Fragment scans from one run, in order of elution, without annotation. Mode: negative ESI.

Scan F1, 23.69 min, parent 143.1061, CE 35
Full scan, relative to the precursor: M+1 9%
143.1060 / 100
99.0432 / 11
78.9984 / 8

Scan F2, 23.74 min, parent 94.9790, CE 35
76.9685 / 100
94.9790 / 52

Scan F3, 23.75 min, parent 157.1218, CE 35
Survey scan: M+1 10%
157.1219 / 100
113.0594 / 10
90.9697 / 6
101.9944 / 3
86.0232 / 2
78.0258 / 2

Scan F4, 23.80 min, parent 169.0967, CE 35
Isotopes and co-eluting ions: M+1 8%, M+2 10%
169.0967 / 100
125.0952 / 9
71.0123 / 7
82.0280 / 4
52.9156 / 3

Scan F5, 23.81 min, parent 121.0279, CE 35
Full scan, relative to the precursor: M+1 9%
121.0280 / 100
94.9914 / 81
93.0330 / 34

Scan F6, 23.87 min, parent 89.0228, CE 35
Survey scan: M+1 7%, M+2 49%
89.0229 / 100
73.0097 / 7
55.0188 / 4
64.0972 / 3
50.0242 / 3

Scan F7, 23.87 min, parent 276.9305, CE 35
276.9305 / 100
258.9194 / 21
240.9084 / 4
59.9868 / 3

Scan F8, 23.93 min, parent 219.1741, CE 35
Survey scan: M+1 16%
219.1742 / 100
133.0639 / 1

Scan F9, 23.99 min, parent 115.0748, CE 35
71.0123 / 100
115.0749 / 72
71.0487 / 21
68.9942 / 9
59.0123 / 8
102.9384 / 7
77.9572 / 6
75.9507 / 5
55.0253 / 5

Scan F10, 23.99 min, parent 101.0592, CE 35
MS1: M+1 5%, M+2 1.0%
101.0592 / 100
56.9943 / 75
60.9916 / 41
99.0408 / 2
73.0277 / 2
81.9478 / 2

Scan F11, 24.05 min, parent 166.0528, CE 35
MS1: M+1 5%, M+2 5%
166.0527 / 100
79.9557 / 35
68.9942 / 7
80.9636 / 2
140.9762 / 1
122.9658 / 1
79.9346 / 1

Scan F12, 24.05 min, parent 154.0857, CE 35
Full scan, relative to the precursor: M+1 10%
154.0859 / 100
136.9897 / 6
125.4598 / 6
105.8172 / 6
130.2702 / 6
136.5729 / 6
88.5081 / 6
115.7502 / 6

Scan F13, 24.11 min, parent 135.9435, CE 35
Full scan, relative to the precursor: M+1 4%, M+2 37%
109.9404 / 100
135.9435 / 72
94.9791 / 3
110.9440 / 2
109.9708 / 1
53.9844 / 1

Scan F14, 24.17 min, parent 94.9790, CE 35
76.9684 / 100
94.9790 / 45

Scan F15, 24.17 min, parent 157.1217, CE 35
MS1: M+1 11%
157.1219 / 100
113.0591 / 12
52.9284 / 2
53.0499 / 2

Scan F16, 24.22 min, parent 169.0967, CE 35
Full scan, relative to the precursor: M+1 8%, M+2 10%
169.0967 / 100
125.0953 / 9
71.0120 / 7
142.1218 / 4
94.0171 / 3

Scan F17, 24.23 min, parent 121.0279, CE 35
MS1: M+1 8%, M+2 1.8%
121.0280 / 100
94.9913 / 33
93.0331 / 27

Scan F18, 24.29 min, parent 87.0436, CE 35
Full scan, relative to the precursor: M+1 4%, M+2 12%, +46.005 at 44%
87.0436 / 100
70.4038 / 3

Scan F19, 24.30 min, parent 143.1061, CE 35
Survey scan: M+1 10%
143.1060 / 100
99.0434 / 14
60.0191 / 5

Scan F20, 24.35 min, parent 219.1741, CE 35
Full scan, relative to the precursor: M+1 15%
219.1742 / 100
219.0867 / 1
219.1380 / 1
219.1137 / 1
219.2202 / 1
219.1281 / 1
219.2506 / 1
219.2719 / 1

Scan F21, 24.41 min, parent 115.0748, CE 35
71.0123 / 100
115.0748 / 74
71.0487 / 20
68.9942 / 13

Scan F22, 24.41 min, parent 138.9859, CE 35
113.9336 / 100
73.0281 / 31
96.0720 / 23
86.0522 / 22
58.9658 / 21

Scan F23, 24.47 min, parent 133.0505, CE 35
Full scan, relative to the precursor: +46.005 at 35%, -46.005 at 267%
133.0503 / 100
68.9940 / 25

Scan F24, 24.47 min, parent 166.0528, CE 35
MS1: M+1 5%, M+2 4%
166.0527 / 100
79.9557 / 34
68.9942 / 7
80.9636 / 3
122.9658 / 1
79.9357 / 1

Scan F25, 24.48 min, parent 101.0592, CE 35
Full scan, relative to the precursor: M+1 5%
101.0592 / 100
56.9943 / 73
60.9916 / 41
99.0415 / 3
75.9574 / 2
61.9871 / 2
67.9909 / 2

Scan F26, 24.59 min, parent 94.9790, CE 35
76.9684 / 100
94.9790 / 48

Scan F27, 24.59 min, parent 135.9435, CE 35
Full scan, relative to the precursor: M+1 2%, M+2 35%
109.9405 / 100
135.9435 / 66
94.9792 / 3
80.9635 / 3
109.9699 / 2
82.9025 / 1
129.8310 / 1
78.0842 / 1

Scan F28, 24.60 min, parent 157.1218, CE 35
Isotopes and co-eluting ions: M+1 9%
157.1219 / 100
113.0592 / 14
90.9698 / 4
134.9710 / 3

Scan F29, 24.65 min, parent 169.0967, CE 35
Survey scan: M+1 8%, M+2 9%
169.0967 / 100
125.0955 / 7
71.0122 / 6
136.0545 / 3
71.8987 / 3
85.9160 / 2

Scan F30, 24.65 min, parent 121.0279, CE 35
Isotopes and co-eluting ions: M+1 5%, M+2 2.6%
121.0278 / 100
94.9913 / 29
93.0329 / 25
82.1036 / 6

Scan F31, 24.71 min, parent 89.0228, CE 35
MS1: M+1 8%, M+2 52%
89.0229 / 100
73.0099 / 6
71.0121 / 3

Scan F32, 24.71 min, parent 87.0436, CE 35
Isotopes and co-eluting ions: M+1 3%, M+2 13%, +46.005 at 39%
87.0435 / 100
78.6372 / 4
54.7048 / 3
55.7439 / 3

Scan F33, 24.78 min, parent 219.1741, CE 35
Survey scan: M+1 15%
219.1743 / 100
219.1391 / 1
219.2581 / 1
219.1147 / 1
219.2198 / 1

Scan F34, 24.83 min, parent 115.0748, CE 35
71.0123 / 100
115.0749 / 81
71.0485 / 17
68.9943 / 17
89.9109 / 6
86.8795 / 5

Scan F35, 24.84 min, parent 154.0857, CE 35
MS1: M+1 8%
154.0859 / 100
126.8484 / 6
65.0397 / 6
126.8585 / 6
136.9896 / 6
67.1010 / 6
82.8889 / 5
121.0118 / 5
62.9371 / 5

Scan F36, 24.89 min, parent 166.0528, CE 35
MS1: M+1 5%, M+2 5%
166.0527 / 100
79.9557 / 33
68.9942 / 8
80.9635 / 3
122.9658 / 1
79.9767 / 1

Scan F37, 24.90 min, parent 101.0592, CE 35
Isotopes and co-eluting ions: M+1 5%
101.0591 / 100
56.9943 / 77
60.9916 / 40
99.0410 / 3
73.0277 / 2

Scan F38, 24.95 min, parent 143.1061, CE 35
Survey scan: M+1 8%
143.1061 / 100
99.0435 / 14
59.0122 / 6
73.0282 / 6
83.0488 / 5
78.9983 / 4
100.0456 / 4
141.0697 / 4
99.0795 / 4

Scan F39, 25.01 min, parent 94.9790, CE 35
76.9684 / 100
94.9790 / 54

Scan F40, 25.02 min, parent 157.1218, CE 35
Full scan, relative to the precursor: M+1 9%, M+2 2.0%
157.1219 / 100
113.0596 / 15
90.9696 / 3
97.0636 / 3
142.8807 / 3
113.0662 / 3
95.0484 / 2

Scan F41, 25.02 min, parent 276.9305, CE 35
276.9308 / 100
258.9194 / 27
79.9559 / 5
253.8335 / 3

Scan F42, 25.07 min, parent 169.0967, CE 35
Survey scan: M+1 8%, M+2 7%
169.0966 / 100
71.0122 / 10
68.0125 / 3
52.9625 / 2
58.9725 / 2

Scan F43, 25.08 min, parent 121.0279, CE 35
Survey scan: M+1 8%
121.0278 / 100
93.0333 / 28
94.9916 / 24
79.9560 / 11
67.0946 / 6

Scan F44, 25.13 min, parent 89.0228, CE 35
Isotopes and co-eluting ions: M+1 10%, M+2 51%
89.0228 / 100
59.0123 / 5
71.0124 / 5
73.0099 / 4
86.0405 / 4
54.9062 / 4
86.0468 / 4
68.9565 / 4
53.9951 / 4

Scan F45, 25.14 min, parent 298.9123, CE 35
280.9021 / 100
298.9128 / 16
214.9130 / 16
232.9229 / 8
162.1995 / 4
88.0120 / 4
234.1678 / 4
128.9763 / 4
103.0146 / 4
74.1040 / 3
109.8861 / 3

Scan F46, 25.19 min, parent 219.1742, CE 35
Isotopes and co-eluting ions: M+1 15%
219.1743 / 100
219.0911 / 1
219.2689 / 1
219.2174 / 1
219.1141 / 1
219.1396 / 1
219.2118 / 1
219.2466 / 1

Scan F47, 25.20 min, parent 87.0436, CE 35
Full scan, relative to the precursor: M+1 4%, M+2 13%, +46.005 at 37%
87.0436 / 100
58.8558 / 4
76.3584 / 3
69.3357 / 3
77.0336 / 3
57.3211 / 3

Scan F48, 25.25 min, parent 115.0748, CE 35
71.0123 / 100
115.0751 / 66
71.0486 / 22
68.9942 / 19
97.0277 / 8
108.9587 / 6
100.8984 / 5
92.0929 / 5

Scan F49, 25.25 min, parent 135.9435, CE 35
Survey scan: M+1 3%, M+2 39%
109.9405 / 100
135.9434 / 71
104.2451 / 2
77.4728 / 2
111.7070 / 2
61.8955 / 2
67.6539 / 2

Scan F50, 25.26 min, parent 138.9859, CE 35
113.9340 / 100
73.0280 / 55
72.0051 / 32
64.3470 / 30
61.2188 / 29
55.7978 / 28
50.4172 / 28
54.2803 / 27

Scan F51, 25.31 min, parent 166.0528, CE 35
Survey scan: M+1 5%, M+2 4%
166.0527 / 100
79.9557 / 35
68.9942 / 7
80.9636 / 3
122.9663 / 1
122.0312 / 1
140.9763 / 1

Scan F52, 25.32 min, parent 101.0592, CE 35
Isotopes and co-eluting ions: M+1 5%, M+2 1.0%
101.0591 / 100
56.9943 / 86
60.9916 / 45
99.0408 / 2
73.0279 / 2

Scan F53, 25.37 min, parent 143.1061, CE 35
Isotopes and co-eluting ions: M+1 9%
143.1061 / 100
99.0435 / 14
78.9987 / 6
87.0590 / 4
110.9080 / 4
65.9175 / 4
51.9842 / 3

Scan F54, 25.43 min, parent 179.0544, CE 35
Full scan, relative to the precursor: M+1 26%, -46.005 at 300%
161.0442 / 100
118.9451 / 72
179.0556 / 65
87.0070 / 58
79.9045 / 54
80.9147 / 53
65.9862 / 44

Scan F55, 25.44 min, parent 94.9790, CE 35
76.9684 / 100
94.9790 / 61
77.9680 / 1

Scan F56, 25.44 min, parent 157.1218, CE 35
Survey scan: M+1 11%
157.1218 / 100
113.0594 / 15
90.9695 / 5
85.0108 / 2

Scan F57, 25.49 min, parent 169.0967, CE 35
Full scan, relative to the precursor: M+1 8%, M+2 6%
169.0967 / 100
125.0954 / 8
71.0121 / 7
140.0703 / 2
117.9828 / 2
137.0237 / 2
123.0900 / 2
166.0670 / 2
111.0360 / 2
68.0125 / 2
67.0306 / 2
56.9956 / 2

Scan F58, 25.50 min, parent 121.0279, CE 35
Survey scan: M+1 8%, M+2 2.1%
121.0279 / 100
93.0332 / 36
94.9916 / 29

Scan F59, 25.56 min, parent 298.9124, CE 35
280.9021 / 100
214.9135 / 15
298.9136 / 13
232.9251 / 13
280.9328 / 6
106.9516 / 4
240.2949 / 4
185.9534 / 4
95.1304 / 3
112.9538 / 3

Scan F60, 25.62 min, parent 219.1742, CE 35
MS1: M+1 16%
219.1743 / 100
219.0835 / 1
219.2530 / 1
219.1160 / 1
219.1383 / 1
219.2081 / 1
219.2195 / 1

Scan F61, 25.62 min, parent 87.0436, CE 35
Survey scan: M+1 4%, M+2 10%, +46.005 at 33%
87.0436 / 100
51.8530 / 3

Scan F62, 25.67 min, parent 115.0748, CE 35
71.0123 / 100
115.0749 / 84
71.0487 / 29
68.9941 / 15
59.0124 / 9
78.9400 / 6
52.0414 / 5
55.9197 / 5

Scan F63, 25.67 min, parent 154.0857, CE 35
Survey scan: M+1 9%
154.0858 / 100
127.0250 / 10
91.2428 / 9
85.0028 / 8
137.5169 / 8
121.7836 / 7
55.4992 / 6
83.2540 / 5
60.5541 / 5
57.8604 / 5
52.8816 / 5
50.1673 / 5

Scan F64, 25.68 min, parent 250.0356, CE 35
166.0527 / 100
137.0219 / 3
79.9558 / 3
121.8451 / 2
166.1071 / 2
119.9731 / 2

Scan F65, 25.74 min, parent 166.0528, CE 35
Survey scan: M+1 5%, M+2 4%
166.0527 / 100
79.9557 / 36
68.9942 / 7
80.9635 / 3
122.9658 / 1
79.9763 / 1
140.9763 / 1

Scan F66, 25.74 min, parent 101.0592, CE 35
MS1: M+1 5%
101.0592 / 100
56.9943 / 83
60.9916 / 45
99.0409 / 3
73.0278 / 2
57.0330 / 2
67.0879 / 2

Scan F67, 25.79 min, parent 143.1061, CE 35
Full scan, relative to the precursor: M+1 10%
143.1059 / 100
99.0435 / 17
78.9985 / 9
125.0591 / 7
78.0100 / 4
124.0255 / 4
61.9647 / 4

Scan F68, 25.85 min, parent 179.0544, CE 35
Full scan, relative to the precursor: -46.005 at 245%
179.0542 / 100
87.0069 / 100
91.0522 / 60
145.9899 / 60

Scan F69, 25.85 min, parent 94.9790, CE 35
76.9684 / 100
94.9790 / 59
76.9885 / 1

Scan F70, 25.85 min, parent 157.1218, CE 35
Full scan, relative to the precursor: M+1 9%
157.1219 / 100
113.0592 / 11
90.9699 / 6
113.0948 / 3
61.9343 / 3
80.0037 / 2

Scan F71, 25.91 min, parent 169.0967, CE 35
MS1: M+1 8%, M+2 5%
169.0966 / 100
71.0122 / 9
125.0956 / 8
113.8654 / 3
61.0180 / 2

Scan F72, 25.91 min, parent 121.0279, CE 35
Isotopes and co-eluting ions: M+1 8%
121.0278 / 100
93.0329 / 32
94.9911 / 26
85.9252 / 8
105.0138 / 7
65.9669 / 6
51.9012 / 6

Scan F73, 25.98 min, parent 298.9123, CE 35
280.9019 / 100
214.9128 / 24
232.9234 / 10
298.9131 / 10
220.2730 / 4
251.0946 / 4
78.0866 / 3
79.8757 / 3

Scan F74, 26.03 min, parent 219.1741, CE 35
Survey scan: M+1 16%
219.1742 / 100
219.2536 / 1
219.1307 / 1
219.0830 / 1
219.1138 / 1

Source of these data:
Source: Mus musculus
Acquired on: Thermo Q Exactive Orbitrap
Treatment: 13C-glucose infusion of dam for 3 hours
Health: normal pregnancy (euglycemic)
Material: maternal serum
Time: embryonic day 10
Genotype: wild type dam
Sample: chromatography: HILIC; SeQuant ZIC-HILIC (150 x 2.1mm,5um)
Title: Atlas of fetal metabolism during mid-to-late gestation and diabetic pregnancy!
